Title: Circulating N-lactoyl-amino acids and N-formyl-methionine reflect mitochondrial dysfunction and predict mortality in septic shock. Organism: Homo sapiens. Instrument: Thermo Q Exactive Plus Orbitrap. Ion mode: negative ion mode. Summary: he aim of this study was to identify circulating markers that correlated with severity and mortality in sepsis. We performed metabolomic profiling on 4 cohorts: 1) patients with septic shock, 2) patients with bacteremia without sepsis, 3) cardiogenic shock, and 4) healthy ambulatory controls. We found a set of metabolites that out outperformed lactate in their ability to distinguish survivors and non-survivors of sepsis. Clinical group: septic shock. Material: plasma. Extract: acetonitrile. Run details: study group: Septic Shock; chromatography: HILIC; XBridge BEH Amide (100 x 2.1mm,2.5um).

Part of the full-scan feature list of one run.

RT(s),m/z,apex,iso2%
134,111.020,4.3e5,-
134,194.057,1.6e5,-
134,181.842,7.4e4,-
134,80.919,7.3e4,-
134,329.176,6.6e4,-
134,179.046,5.3e4,-
134,169.850,4.9e4,-
135,102.028,2.5e5,-
135,541.144,2.3e5,-
135,197.057,1.9e5,-
135,113.061,1.1e5,-
135,319.005,9.8e4,-
135,437.091,7.6e4,-
135,127.001,7.5e4,-
135,459.139,6.3e4,-
135,118.981,6.1e4,-
135,132.067,5.8e4,-
135,152.048,5.6e4,-
136,439.234,2.3e5,-
136,176.002,2.2e5,-
136,147.066,1.8e5,-
136,455.074,1.5e5,-
136,602.347,1.3e5,-
136,357.207,1.2e5,-
136,124.040,1.1e5,-
136,321.003,1.0e5,-
136,281.033,9.8e4,-
136,425.049,9.7e4,-
136,115.015,9.0e4,-
136,279.035,8.2e4,-
136,174.044,8.0e4,-
136,544.146,7.5e4,-
136,76.342,5.4e4,-
136,311.223,5.2e4,-
136,467.156,5.0e4,-
136,173.036,4.7e4,-
136,343.086,4.7e4,-
137,254.623,3.8e5,-
137,444.037,2.5e5,-
137,331.192,2.2e5,-
137,179.997,6.7e4,-
137,520.035,4.9e4,-
138,345.030,3.6e5,-
138,156.991,3.0e5,-
138,389.137,1.1e5,44
138,428.050,1.1e5,-
138,707.329,8.4e4,-
138,187.028,7.3e4,-
138,342.998,5.6e4,-
138,397.141,5.1e4,-
140,199.109,8.3e5,-
140,697.194,7.8e5,7
140,379.003,3.6e5,32
140,146.987,2.9e5,-
140,259.130,2.5e5,-
140,239.079,2.1e5,-
140,416.156,2.0e5,-
140,343.048,1.6e5,-
140,76.343,1.3e5,-
140,343.043,1.2e5,-
140,105.038,6.7e4,-
140,448.037,6.5e4,-
140,343.054,5.6e4,-
140,125.047,4.7e4,-
140,467.009,4.6e4,-
141,139.051,1.7e5,-
141,175.059,7.3e4,-
141,183.027,6.8e4,-
141,538.335,6.2e4,-
141,365.008,4.7e4,-
142,473.052,1.7e5,-
142,447.037,1.1e5,-
142,442.951,9.0e4,-
142,489.048,7.7e4,-
142,367.140,7.6e4,-
142,342.815,7.0e4,-
142,343.240,4.7e4,-
143,343.009,1.1e5,-
143,175.072,7.4e4,-
143,583.112,6.3e4,-
143,181.054,6.1e4,-
143,245.114,4.6e4,-
144,428.004,7.6e4,-
146,500.279,1.6e5,-
147,134.895,2.6e5,-
147,275.056,1.2e5,-
147,235.086,1.0e5,-
147,136.892,7.6e4,-
147,130.023,6.6e4,-
148,187.024,1.7e5,-
148,140.072,1.2e5,-
148,96.970,1.1e5,-
149,145.014,4.5e5,-
149,130.066,4.3e5,-
149,233.046,9.0e4,-
149,165.034,8.8e4,-
149,168.042,6.2e4,-
151,174.056,7.5e5,-
151,181.018,2.0e5,-
151,175.098,1.8e5,-
151,198.992,1.8e5,-
151,657.332,1.8e5,-
151,176.984,1.6e5,-
151,262.070,1.6e5,-
151,249.063,1.3e5,-
151,478.294,1.3e5,-
151,179.035,1.2e5,-
151,427.180,1.1e5,-
151,309.208,1.0e5,-
151,85.066,8.5e4,-
151,542.105,8.2e4,-
151,217.022,7.6e4,-
151,353.073,7.4e4,-
151,218.046,6.7e4,-
151,148.077,6.4e4,-
151,179.056,6.2e4,-
151,227.050,6.2e4,-
152,236.093,9.9e5,-
152,155.002,9.1e5,-
152,206.082,8.8e5,-
152,145.051,7.1e5,-
152,192.067,5.6e5,-
152,285.207,4.7e5,-
152,143.083,4.7e5,-
152,469.227,4.2e5,-
152,439.064,3.5e5,-
152,450.314,3.4e5,-
152,254.623,3.1e5,-
152,166.039,3.0e5,-
152,255.631,2.9e5,-
152,247.544,2.8e5,-
152,255.081,2.8e5,-
152,476.279,2.8e5,-
152,84.009,2.7e5,-
152,283.109,2.7e5,-
152,183.103,2.7e5,-
152,512.269,2.3e5,-
152,125.072,2.3e5,-
152,226.055,2.2e5,-
152,97.030,2.2e5,-
152,319.140,2.1e5,-
152,452.279,2.1e5,-
152,417.168,1.9e5,-
152,203.129,1.6e5,-
152,145.087,1.5e5,-
152,381.082,1.5e5,-
152,619.161,1.4e5,-
152,181.051,1.3e5,-
152,174.955,1.3e5,-
152,374.071,1.3e5,-
152,110.036,1.3e5,-
152,254.073,1.3e5,-
152,441.250,1.2e5,-
152,465.322,1.2e5,-
152,459.170,1.2e5,-
152,227.093,1.2e5,-
152,191.075,1.2e5,-
152,106.059,1.2e5,-
152,240.057,1.2e5,-
152,295.028,1.1e5,-
152,181.010,1.1e5,-
152,230.103,1.1e5,-
152,264.075,1.1e5,-
152,498.291,1.0e5,-
152,140.010,1.0e5,-
152,200.986,9.6e4,-
152,269.140,9.5e4,-
152,283.167,9.3e4,-
152,341.124,9.0e4,-
152,166.984,8.7e4,-
152,227.129,8.7e4,-
152,185.046,8.5e4,-
152,187.061,8.1e4,-
152,180.067,8.1e4,-
152,335.152,7.0e4,-
152,203.104,6.8e4,-
152,144.067,6.0e4,-
152,176.072,5.8e4,-
153,83.025,9.4e5,-
153,289.617,8.4e5,-
153,170.082,4.3e5,-
153,209.046,4.3e5,-
153,202.109,3.2e5,-
153,184.000,3.1e5,-
153,154.947,2.9e5,-
153,181.087,2.5e5,-
153,99.007,2.1e5,-
153,138.020,2.0e5,-
153,189.113,1.7e5,-
153,259.040,1.6e5,-
153,471.243,1.5e5,-
153,336.662,1.5e5,-
153,108.022,1.5e5,-
153,343.140,1.5e5,-
153,337.168,1.4e5,-
153,232.979,1.2e5,-
153,140.986,1.2e5,-
153,409.105,9.3e4,-
153,214.145,9.3e4,-
153,96.960,9.3e4,-
